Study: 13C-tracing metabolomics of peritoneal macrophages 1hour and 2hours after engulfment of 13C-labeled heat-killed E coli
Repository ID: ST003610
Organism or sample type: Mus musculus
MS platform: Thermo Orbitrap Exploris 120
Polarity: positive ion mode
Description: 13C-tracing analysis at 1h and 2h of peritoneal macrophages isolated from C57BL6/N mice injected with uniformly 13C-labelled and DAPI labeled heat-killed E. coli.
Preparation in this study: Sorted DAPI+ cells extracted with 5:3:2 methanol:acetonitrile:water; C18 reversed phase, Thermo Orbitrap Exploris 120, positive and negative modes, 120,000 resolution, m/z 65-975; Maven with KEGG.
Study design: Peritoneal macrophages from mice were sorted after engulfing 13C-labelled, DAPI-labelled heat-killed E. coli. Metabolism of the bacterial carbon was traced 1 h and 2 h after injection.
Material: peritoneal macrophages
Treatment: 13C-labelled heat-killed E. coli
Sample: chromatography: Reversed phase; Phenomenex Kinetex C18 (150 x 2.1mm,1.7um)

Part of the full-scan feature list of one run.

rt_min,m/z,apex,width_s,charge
1.56,155.975,4.7e4,58,-
1.57,115.076,4.4e4,6,-
1.61,200.972,3.9e5,56,-
1.61,176.972,5.0e5,15,-
1.61,223.988,4.6e5,22,-
1.61,485.812,6.3e4,27,-
1.61,467.801,5.5e4,30,1
1.62,182.962,8.2e4,59,-
1.62,199.988,3.0e5,47,-
1.62,224.989,5.2e4,58,-
1.63,186.956,7.7e5,46,1
1.63,204.967,1.3e5,45,-
1.63,303.884,5.0e4,38,-
1.63,159.962,4.9e4,45,-
1.63,227.983,4.8e4,43,-
1.65,102.128,1.7e5,3,1
1.65,110.020,9.2e5,2,-
1.65,111.021,8.4e5,1,-
1.65,194.118,2.1e5,2,1
1.66,210.112,7.3e4,2,-
1.66,223.108,9.6e4,2,1
1.66,757.412,4.7e4,1,-
1.66,310.656,5.4e4,1,-
1.66,237.123,4.8e4,2,-
1.67,394.717,7.6e4,1,-
1.67,189.123,5.7e4,2,-
1.67,173.078,5.6e4,2,-
1.67,203.139,5.2e4,2,-
1.67,122.097,3.9e4,3,-
1.67,638.807,1.3e5,1,-
1.67,639.058,1.1e5,1,-
1.67,233.150,4.6e4,2,-
1.68,150.128,4.2e4,2,-
1.68,112.520,4.1e4,3,-
1.68,102.034,6.8e5,8,-
1.68,112.018,4.1e5,6,-
1.68,243.183,1.8e5,1,-
1.68,110.522,1.1e5,9,-
1.68,153.139,7.6e4,2,-
1.68,483.046,6.5e4,1,-
